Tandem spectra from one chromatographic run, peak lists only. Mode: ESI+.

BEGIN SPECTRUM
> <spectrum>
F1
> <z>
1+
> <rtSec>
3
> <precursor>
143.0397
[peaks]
[60.987, 2]
[78.997, 6]
[84.960, 44]
[97.008, 24]
[102.013, 9]
[102.970, 7]
[120.024, 100]
[120.981, 2]
END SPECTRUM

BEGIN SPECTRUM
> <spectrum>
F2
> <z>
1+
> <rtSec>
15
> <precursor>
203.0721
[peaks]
[82.027, 5]
[101.999, 4]
[112.037, 15]
[113.021, 18]
[124.037, 30]
[143.032, 100]
[144.035, 16]
[203.072, 22]
END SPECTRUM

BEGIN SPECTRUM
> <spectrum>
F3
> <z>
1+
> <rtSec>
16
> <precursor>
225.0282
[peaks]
[62.982, 23]
[109.965, 15]
[116.993, 2]
[123.981, 21]
[124.037, 7]
[136.965, 2]
[144.039, 2]
[146.019, 77]
[161.996, 3]
[165.055, 2]
[178.975, 14]
[179.979, 2]
[206.970, 17]
[207.018, 36]
[207.973, 2]
[225.028, 100]
END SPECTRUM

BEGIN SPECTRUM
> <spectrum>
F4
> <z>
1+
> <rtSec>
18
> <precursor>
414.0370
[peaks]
[77.096, 5]
[102.055, 23]
[181.064, 36]
[192.000, 8]
[193.002, 28]
[217.980, 7]
[218.964, 11]
[235.013, 10]
[235.990, 100]
[236.975, 10]
[237.024, 12]
[252.996, 7]
[253.023, 10]
[254.000, 14]
[277.022, 8]
[278.001, 11]
[295.033, 29]
[396.029, 11]
END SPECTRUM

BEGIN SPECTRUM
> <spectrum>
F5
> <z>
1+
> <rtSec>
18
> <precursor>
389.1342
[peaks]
[53.925, 5]
[66.987, 5]
[166.048, 8]
[228.067, 12]
[241.047, 8]
[271.060, 10]
[272.965, 7]
[307.976, 7]
[330.097, 31]
[389.135, 100]
END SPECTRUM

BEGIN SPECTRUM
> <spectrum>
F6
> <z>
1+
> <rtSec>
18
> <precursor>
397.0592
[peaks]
[62.989, 5]
[65.947, 5]
[86.049, 5]
[173.990, 5]
[192.003, 5]
[213.074, 5]
[217.980, 13]
[218.965, 8]
[235.991, 100]
[237.022, 9]
[255.032, 10]
[278.001, 33]
[279.033, 10]
[338.022, 18]
END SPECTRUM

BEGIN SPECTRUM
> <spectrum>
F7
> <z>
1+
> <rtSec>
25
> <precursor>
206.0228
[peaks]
[67.948, 3]
[116.053, 6]
[155.012, 3]
[167.070, 3]
[173.022, 18]
[183.007, 100]
[184.986, 25]
[206.022, 4]
END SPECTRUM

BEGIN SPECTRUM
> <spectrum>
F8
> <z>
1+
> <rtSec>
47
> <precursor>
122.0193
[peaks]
[56.965, 2]
[60.987, 2]
[64.965, 1]
[78.997, 5]
[79.018, 4]
[80.993, 1]
[84.960, 17]
[88.023, 1]
[97.008, 25]
[99.003, 4]
[100.024, 4]
[102.970, 2]
[104.009, 2]
[116.966, 1]
[120.024, 1]
[122.019, 100]
END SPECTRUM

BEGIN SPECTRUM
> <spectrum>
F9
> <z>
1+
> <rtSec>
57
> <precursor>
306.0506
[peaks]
[84.960, 38]
[102.970, 2]
[164.014, 3]
[182.024, 27]
[200.035, 21]
[237.030, 16]
[255.040, 100]
[256.043, 3]
[265.024, 91]
[266.029, 3]
[273.051, 21]
[283.035, 50]
END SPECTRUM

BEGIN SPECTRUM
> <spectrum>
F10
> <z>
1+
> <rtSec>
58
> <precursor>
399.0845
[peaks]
[152.822, 7]
[255.041, 100]
[273.051, 29]
[299.102, 6]
[399.084, 33]
END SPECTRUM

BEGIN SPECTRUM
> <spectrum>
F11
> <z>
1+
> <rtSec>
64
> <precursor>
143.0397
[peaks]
[60.987, 3]
[78.997, 6]
[84.960, 43]
[97.008, 23]
[102.013, 8]
[102.970, 8]
[120.024, 100]
[120.981, 2]
END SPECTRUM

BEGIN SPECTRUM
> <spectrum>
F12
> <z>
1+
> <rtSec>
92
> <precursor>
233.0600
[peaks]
[72.938, 6]
[84.960, 5]
[118.065, 8]
[136.158, 4]
[156.821, 3]
[158.929, 4]
[192.033, 32]
[210.044, 100]
[228.055, 23]
END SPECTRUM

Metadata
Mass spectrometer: Q Exactive
Preparation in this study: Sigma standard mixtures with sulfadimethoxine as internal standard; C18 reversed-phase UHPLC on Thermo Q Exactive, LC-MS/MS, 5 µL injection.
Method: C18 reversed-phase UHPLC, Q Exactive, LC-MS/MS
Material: Sigma chemical standard mixture
Run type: standard
Data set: ONR - Primary - Standards
